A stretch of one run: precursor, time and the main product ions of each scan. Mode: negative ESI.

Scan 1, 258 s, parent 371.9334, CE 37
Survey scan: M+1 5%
126.9052 100.0

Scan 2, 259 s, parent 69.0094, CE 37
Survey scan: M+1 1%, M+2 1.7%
50.0823 19.7
50.7036 19.3
67.1206 19.1
69.0095 100.0

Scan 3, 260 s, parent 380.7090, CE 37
126.9051 100.0
380.7147 10.3

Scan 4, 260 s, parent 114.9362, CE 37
50.0971 3.2
58.5396 3.9
59.6344 3.4
68.2977 3.7
75.7627 2.9
76.6551 3.3
114.9364 100.0

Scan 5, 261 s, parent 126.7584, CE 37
126.9052 100.0
127.0480 0.6

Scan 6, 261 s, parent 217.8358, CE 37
61.5428 2.8
72.5037 2.8
79.4699 3.5
80.4765 2.9
126.9054 38.7
217.8365 100.0

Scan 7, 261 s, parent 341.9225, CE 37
50.1213 2.9
50.9669 2.8
66.2716 2.9
72.4159 5.6
73.5616 2.8
91.8458 2.8
126.9051 100.0
191.4473 3.3
213.7250 3.0
328.7891 3.2

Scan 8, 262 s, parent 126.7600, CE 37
126.9051 100.0
127.0486 0.9

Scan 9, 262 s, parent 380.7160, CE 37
126.9052 100.0
380.7146 8.6

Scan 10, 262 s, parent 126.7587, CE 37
126.9051 100.0

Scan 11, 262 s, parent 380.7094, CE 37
126.9051 100.0
380.7150 10.8

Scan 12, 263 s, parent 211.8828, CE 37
61.9883 5.1
126.9052 100.0
211.8827 8.8

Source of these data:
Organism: Mus musculus
Instrument: Thermo Q Exactive Plus Orbitrap
Sample: material: primary hepatocytes; treatment: 5 mM glutamine resupply after glutamine-free medium; genotype: wild type; time: 60 min after glutamine; chromatography: Other; HILICpak VT50 2D column (150 mm x 2.0 mm, 5 µm particle size, Shodex, Japan)
Study: GLS2KO vs WT mouse hepatocytes
Accession: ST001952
